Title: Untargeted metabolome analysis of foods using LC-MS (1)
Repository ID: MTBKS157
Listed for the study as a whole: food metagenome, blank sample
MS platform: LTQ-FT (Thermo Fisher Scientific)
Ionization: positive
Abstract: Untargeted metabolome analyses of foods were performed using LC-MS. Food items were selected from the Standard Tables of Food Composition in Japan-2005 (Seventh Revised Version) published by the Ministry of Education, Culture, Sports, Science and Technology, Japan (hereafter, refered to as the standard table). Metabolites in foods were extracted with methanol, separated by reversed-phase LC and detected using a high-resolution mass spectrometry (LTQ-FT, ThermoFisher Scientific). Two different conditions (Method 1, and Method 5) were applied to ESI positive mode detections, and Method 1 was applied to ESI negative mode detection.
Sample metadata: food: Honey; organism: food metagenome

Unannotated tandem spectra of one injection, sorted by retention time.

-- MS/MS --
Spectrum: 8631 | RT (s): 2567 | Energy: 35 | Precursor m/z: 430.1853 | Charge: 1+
# M/Z	Intensity [%]
326.148	100
412.207	3

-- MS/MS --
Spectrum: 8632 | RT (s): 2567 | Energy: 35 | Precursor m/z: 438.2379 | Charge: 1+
# M/Z	Intensity [%]
146.905	17
172.162	2
203.242	8
204.054	100
205.082	2
218.023	13
221.098	4
274.232	12
275.211	10
292.234	72
293.221	3
318.281	8
420.299	19
421.229	45
422.394	3

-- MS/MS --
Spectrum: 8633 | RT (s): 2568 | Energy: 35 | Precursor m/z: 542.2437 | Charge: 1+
# M/Z	Intensity [%]
269.941	4
307.379	9
309.029	16
344.147	7
369.899	5
374.287	3
381.267	15
413.339	4
446.380	4
452.351	4
453.126	5
457.258	9
467.699	9
470.723	8
483.710	5
488.773	22
505.086	12
506.223	54
507.098	100
523.896	24
524.664	32
533.327	10

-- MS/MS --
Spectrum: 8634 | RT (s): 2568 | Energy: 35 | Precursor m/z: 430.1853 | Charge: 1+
# M/Z	Intensity [%]
326.172	100
327.135	54
356.282	3
412.240	5
413.285	3

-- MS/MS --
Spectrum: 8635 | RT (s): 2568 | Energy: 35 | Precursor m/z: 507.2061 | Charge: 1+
# M/Z	Intensity [%]
291.049	7
292.124	8
309.166	32
310.148	38
327.215	4
328.242	12
345.099	15
346.106	21
363.390	3
417.885	5
424.788	4
436.226	8
448.463	4
454.253	12
464.367	4
465.939	10
471.379	14
472.348	33
476.246	8
489.318	37
490.170	100
491.319	6

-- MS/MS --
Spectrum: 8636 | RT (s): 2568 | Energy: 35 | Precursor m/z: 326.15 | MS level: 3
# M/Z	Intensity [%]
280.189	31
282.196	64
308.072	100

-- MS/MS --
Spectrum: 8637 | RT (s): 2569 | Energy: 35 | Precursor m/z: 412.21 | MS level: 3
# M/Z	Intensity [%]
219.402	5
230.008	5
259.192	7
288.286	8
299.450	14
302.047	8
308.337	16
314.341	6
324.290	81
325.154	10
326.080	10
332.510	10
348.900	8
352.331	100
354.444	12
366.180	18
368.144	17
370.156	13
376.167	31
384.303	19
394.157	94
408.157	9

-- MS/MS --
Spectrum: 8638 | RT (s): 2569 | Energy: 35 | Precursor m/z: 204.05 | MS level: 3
# M/Z	Intensity [%]
146.972	100

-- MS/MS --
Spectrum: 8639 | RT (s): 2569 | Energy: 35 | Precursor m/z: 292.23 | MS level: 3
# M/Z	Intensity [%]
147.226	2
204.135	23
218.178	11
221.073	19
235.121	4
274.366	8
275.202	100

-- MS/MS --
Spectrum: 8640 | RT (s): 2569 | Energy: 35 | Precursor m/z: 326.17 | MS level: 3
# M/Z	Intensity [%]
280.131	38
282.200	55
298.039	4
308.143	100
326.172	2

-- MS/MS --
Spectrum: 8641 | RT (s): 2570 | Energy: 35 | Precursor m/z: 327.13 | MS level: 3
# M/Z	Intensity [%]
281.079	29
283.240	70
309.188	100

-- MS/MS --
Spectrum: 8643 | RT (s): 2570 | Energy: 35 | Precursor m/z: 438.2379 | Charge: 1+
# M/Z	Intensity [%]
146.969	16
172.194	3
204.116	100
204.981	4
218.220	13
235.193	2
274.323	8
275.244	8
280.052	3
292.246	60
293.280	8
317.272	4
318.334	7
394.222	4
420.388	11
421.377	37

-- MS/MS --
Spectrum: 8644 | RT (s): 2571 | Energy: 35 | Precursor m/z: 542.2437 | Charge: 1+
# M/Z	Intensity [%]
175.952	3
345.348	15
346.148	8
361.957	7
363.323	5
380.257	2
409.465	8
412.375	7
427.267	11
436.220	7
439.169	3
459.233	12
470.988	9
482.465	18
489.008	6
493.205	3
498.371	7
506.940	100
524.091	24
524.807	12

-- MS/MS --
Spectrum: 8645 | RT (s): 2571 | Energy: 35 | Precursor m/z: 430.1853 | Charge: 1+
# M/Z	Intensity [%]
326.173	100
327.167	51
412.254	4
413.305	3

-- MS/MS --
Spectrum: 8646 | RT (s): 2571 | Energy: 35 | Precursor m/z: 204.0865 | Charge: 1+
# M/Z	Intensity [%]
95.957	19
109.920	2
113.882	53
125.988	21
126.912	3
137.982	32
143.974	10
144.906	3
150.051	6
156.029	20
167.900	100
186.045	42

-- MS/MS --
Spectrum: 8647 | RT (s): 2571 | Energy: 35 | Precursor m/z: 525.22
# M/Z	Intensity [%]
244.160	39
294.331	7
301.201	62
345.237	22
363.214	34
364.174	25
396.174	16
435.489	25
463.326	16
477.446	9
489.507	16
507.264	100
512.810	81

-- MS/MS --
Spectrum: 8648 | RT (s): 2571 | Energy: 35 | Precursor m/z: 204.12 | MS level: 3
# M/Z	Intensity [%]
146.956	100

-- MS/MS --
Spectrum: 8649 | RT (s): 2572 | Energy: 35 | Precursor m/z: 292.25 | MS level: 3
# M/Z	Intensity [%]
146.111	3
204.073	19
218.199	20
221.156	17
235.161	10
274.213	6
275.266	100

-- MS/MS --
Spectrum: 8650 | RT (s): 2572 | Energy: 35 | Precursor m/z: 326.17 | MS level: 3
# M/Z	Intensity [%]
280.115	31
282.238	47
298.175	3
308.202	100

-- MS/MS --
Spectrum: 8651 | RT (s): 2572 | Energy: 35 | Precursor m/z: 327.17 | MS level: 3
# M/Z	Intensity [%]
280.453	2
281.309	16
282.280	2
283.234	58
309.201	100

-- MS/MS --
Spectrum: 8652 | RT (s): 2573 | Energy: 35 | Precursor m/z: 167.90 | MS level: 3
# M/Z	Intensity [%]
79.675	4
97.984	3
109.928	100
122.181	3
123.943	4
125.074	11
125.931	67
126.926	18
137.850	20
149.937	35

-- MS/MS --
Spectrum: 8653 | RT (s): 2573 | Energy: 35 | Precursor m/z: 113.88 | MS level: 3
# M/Z	Intensity [%]
95.940	100

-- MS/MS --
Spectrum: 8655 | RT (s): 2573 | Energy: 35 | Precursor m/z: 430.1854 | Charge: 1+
# M/Z	Intensity [%]
326.248	31
327.264	100
413.344	5

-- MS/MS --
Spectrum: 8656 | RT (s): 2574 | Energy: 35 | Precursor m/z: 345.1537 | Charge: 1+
# M/Z	Intensity [%]
126.982	13
136.984	10
155.064	4
165.052	30
183.001	100
189.885	2
200.958	22
206.040	4
207.060	4
273.315	2
278.190	12
278.832	14
290.976	28
309.153	28
327.113	88
328.397	3

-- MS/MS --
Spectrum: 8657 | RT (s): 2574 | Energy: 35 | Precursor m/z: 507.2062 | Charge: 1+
# M/Z	Intensity [%]
226.854	5
228.233	9
291.234	6
291.986	10
302.968	7
307.281	5
309.202	19
310.183	49
328.152	24
345.009	25
346.219	33
397.125	5
444.415	5
448.011	4
453.855	25
454.470	7
472.456	47
474.235	5
489.455	40
490.189	100
491.053	9
498.545	7

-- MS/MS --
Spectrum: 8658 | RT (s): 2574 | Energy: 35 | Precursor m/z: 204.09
# M/Z	Intensity [%]
95.896	18
113.915	74
125.997	22
127.022	4
138.006	29
144.004	15
145.011	4
149.978	10
156.011	22
162.087	5
167.910	100
186.076	54

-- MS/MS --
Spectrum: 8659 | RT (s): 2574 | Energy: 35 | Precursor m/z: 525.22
# M/Z	Intensity [%]
209.043	12
252.789	7
262.091	16
280.970	31
323.756	38
332.318	32
357.093	24
362.664	26
390.245	12
405.238	37
409.257	21
425.117	10
431.223	11
440.477	26
447.286	18
467.011	17
483.159	32
490.104	21
506.298	30
507.354	100
508.224	34
516.762	31

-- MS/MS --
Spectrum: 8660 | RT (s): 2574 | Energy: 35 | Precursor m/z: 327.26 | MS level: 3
# M/Z	Intensity [%]
265.109	3
281.234	21
283.221	45
299.037	2
308.582	11
309.250	100

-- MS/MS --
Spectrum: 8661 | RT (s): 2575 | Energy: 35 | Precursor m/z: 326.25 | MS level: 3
# M/Z	Intensity [%]
280.099	24
281.232	3
282.229	53
283.274	9
308.171	100
309.211	18

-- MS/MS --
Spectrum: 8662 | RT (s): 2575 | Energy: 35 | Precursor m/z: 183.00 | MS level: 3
# M/Z	Intensity [%]
93.000	3
136.873	18
147.063	13
165.006	100

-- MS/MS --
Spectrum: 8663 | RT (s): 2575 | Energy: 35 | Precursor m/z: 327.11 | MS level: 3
# M/Z	Intensity [%]
119.034	3
126.967	18
137.000	24
139.034	5
155.006	18
165.116	53
182.963	100
194.073	9
225.437	8
231.237	9
248.940	22
263.036	4
278.670	9
281.344	18
290.741	17
308.958	33
310.254	5

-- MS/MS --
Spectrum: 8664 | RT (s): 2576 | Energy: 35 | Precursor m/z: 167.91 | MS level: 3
# M/Z	Intensity [%]
98.004	18
98.701	5
107.866	6
108.856	4
109.911	100
122.048	28
123.918	5
124.956	10
125.899	61
127.003	10
137.916	29
139.948	4
149.480	11
150.156	95

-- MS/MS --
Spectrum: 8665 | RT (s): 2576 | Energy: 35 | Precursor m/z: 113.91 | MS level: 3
# M/Z	Intensity [%]
95.809	100

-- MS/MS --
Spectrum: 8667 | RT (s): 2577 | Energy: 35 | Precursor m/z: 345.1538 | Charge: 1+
# M/Z	Intensity [%]
118.969	2
126.971	6
136.936	3
155.068	6
165.057	24
182.943	100
200.944	30
206.114	5
207.212	4
245.045	6
278.173	11
278.787	13
291.130	25
309.069	21
317.257	4
327.150	50

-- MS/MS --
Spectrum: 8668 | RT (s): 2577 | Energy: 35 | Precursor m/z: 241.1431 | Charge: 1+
# M/Z	Intensity [%]
109.093	11
110.982	9
123.039	6
135.039	6
137.099	67
138.996	24
149.004	5
153.074	38
159.065	18
163.055	30
165.042	24
167.040	25
177.033	62
178.991	44
180.979	10
183.050	4
187.177	13
195.013	52
197.031	28
205.089	57
209.178	9
223.005	100

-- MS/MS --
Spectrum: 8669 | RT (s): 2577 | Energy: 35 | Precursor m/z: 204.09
# M/Z	Intensity [%]
95.896	17
113.993	86
125.912	24
137.946	27
144.022	16
145.007	6
150.055	8
155.955	26
162.182	3
167.892	100
186.044	41

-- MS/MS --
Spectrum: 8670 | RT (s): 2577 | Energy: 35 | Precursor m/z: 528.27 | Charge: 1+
# M/Z	Intensity [%]
184.799	15
279.287	26
313.190	17
331.175	47
342.183	14
367.152	20
396.467	16
419.976	14
439.187	41
445.659	15
456.755	42
457.424	20
458.491	15
469.695	22
474.406	26
475.173	91
480.082	20
484.465	35
492.656	59
493.351	28
510.342	100
511.206	24

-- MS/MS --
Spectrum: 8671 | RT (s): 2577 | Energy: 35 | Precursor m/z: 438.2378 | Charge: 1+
# M/Z	Intensity [%]
147.006	10
172.106	2
204.072	100
205.159	23
218.139	7
220.844	2
235.014	2
274.308	8
275.193	7
276.174	3
292.273	70
293.309	13
318.323	6
319.240	3
379.120	3
420.343	11
421.343	41
422.397	15

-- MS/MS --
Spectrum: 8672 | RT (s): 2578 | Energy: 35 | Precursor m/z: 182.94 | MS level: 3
# M/Z	Intensity [%]
50.600	8
78.898	5
92.986	4
136.971	24
146.825	10
165.036	100

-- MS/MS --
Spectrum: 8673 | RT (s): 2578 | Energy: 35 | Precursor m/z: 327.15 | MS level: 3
# M/Z	Intensity [%]
110.972	27
309.223	100

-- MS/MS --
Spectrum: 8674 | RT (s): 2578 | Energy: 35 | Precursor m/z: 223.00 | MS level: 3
# M/Z	Intensity [%]
82.611	3
108.980	14
127.003	7
136.807	16
138.729	7
145.114	19
146.945	3
148.966	11
152.974	14
163.139	61
165.168	25
167.260	4
177.099	47
178.955	45
181.011	18
187.109	32
195.113	14
205.105	100

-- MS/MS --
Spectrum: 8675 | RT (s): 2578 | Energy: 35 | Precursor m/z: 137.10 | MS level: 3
# M/Z	Intensity [%]
106.875	12
108.911	100
119.170	18
121.919	18

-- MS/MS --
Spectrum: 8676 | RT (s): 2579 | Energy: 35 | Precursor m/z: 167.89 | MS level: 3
# M/Z	Intensity [%]
98.123	6
109.070	8
109.914	100
122.398	3
125.970	47
126.926	14
138.001	19
149.966	45

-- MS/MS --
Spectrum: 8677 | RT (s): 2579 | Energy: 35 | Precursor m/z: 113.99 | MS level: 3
# M/Z	Intensity [%]
95.948	100

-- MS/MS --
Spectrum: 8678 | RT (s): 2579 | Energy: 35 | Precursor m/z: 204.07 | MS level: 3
# M/Z	Intensity [%]
146.985	100

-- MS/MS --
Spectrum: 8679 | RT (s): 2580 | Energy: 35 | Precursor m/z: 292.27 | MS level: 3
# M/Z	Intensity [%]
147.344	3
157.129	4
203.625	2
204.235	20
218.171	20
221.203	36
275.169	100
275.792	3

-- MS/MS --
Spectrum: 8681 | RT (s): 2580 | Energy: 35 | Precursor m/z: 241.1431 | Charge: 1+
# M/Z	Intensity [%]
83.046	5
95.023	4
109.071	19
111.060	5
121.064	4
135.101	14
137.046	56
139.009	23
149.143	6
153.059	30
159.166	21
163.089	20
165.060	15
167.039	16
177.014	38
179.113	50
180.930	9
187.215	9
195.045	49
197.121	24
205.061	51
223.094	100

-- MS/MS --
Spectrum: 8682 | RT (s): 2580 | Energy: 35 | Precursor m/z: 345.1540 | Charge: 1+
# M/Z	Intensity [%]
137.015	8
165.062	27
167.043	3
182.050	9
183.079	100
200.999	21
245.159	4
263.134	4
278.096	12
278.880	18
291.099	28
309.109	29
327.138	49
327.983	3

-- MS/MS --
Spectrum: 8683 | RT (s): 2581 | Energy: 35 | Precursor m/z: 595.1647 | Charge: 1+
# M/Z	Intensity [%]
233.269	2
271.160	7
287.237	100
361.281	3
376.234	3
389.383	4
396.481	5
432.159	5
433.129	18
448.967	38
452.465	2
465.741	5
475.224	2
502.341	4
504.356	4
526.432	2
535.463	9
541.061	3
551.549	4
571.143	7
576.387	10
577.521	18

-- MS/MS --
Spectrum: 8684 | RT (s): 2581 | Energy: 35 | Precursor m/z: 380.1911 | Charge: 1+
# M/Z	Intensity [%]
290.168	4
345.037	100
362.302	12
363.324	3
371.323	5

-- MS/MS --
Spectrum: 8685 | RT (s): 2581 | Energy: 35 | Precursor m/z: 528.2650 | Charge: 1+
# M/Z	Intensity [%]
203.871	51
330.824	71
366.331	14
403.876	88
420.509	59
438.977	27
457.440	20
474.945	100
492.739	88
493.343	38
510.445	94
511.192	25

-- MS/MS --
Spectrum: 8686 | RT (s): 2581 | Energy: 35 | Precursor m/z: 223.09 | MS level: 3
# M/Z	Intensity [%]
131.127	9
135.121	13
138.784	21
149.084	7
152.917	4
163.129	25
164.936	26
177.050	24
179.118	33
180.969	7
195.025	7
205.165	100

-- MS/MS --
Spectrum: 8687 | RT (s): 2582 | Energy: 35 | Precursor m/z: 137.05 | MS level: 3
# M/Z	Intensity [%]
95.177	7
108.994	100
122.083	24

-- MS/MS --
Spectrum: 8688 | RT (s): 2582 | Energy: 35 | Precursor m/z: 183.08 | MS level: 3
# M/Z	Intensity [%]
119.018	4
137.038	25
146.982	5
165.123	100

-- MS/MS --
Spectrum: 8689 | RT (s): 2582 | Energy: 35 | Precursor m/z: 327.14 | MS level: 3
# M/Z	Intensity [%]
137.174	3
147.122	2
151.083	7
154.899	4
165.030	100
167.303	8
183.006	58
201.274	5
225.156	7
237.234	4
245.020	4
278.443	5
284.378	3
291.012	3
299.241	9
309.282	62

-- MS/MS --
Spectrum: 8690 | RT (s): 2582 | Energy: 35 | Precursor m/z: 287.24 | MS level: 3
# M/Z	Intensity [%]
88.846	67
229.814	100
257.955	85
258.828	42

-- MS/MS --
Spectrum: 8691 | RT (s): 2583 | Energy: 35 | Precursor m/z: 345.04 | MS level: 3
# M/Z	Intensity [%]
165.312	37
182.805	100
200.879	68
245.144	21
278.620	52
291.121	77
308.841	80
327.352	71

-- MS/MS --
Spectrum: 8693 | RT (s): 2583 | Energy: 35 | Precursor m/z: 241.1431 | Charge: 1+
# M/Z	Intensity [%]
108.989	12
110.939	5
123.021	11
135.038	16
137.025	82
138.944	13
144.966	6
149.177	5
150.940	5
152.910	41
159.041	28
163.033	26
165.049	15
167.018	17
177.146	56
179.123	52
181.112	12
187.100	8
195.153	59
197.007	26
205.125	47
223.076	100

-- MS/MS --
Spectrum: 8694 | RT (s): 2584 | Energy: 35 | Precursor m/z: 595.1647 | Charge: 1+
# M/Z	Intensity [%]
271.027	5
287.164	100
407.413	3
429.433	2
433.215	42
449.112	32
460.468	3
466.443	3
479.568	3
504.299	6
529.864	2
533.314	6
534.822	3
541.350	5
549.473	2
559.308	3
576.432	16
577.381	18
586.436	4

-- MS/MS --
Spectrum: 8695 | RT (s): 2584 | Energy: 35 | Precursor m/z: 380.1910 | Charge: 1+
# M/Z	Intensity [%]
281.052	2
345.156	100

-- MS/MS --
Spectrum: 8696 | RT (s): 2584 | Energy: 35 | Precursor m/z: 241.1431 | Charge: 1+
# M/Z	Intensity [%]
109.960	8
121.933	17
137.038	34
138.038	64
139.071	9
139.948	9
154.177	21
160.134	22
164.117	17
168.085	6
178.088	69
179.870	35
185.867	7
188.063	12
196.042	87
198.112	29
206.161	44
207.065	6
214.056	26
224.024	100
225.049	7
233.135	10

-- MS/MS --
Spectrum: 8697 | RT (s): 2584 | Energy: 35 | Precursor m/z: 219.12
# M/Z	Intensity [%]
182.935	11
200.992	100

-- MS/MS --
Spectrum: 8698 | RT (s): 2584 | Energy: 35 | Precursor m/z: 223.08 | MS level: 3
# M/Z	Intensity [%]
78.745	6
121.040	19
126.844	9
135.040	4
137.173	5
145.239	9
147.320	4
148.953	6
151.083	9
153.005	10
155.001	4
161.240	5
163.110	49
164.988	45
166.966	11
169.181	5
177.073	47
179.149	53
181.188	10
191.971	7
194.855	5
205.032	100
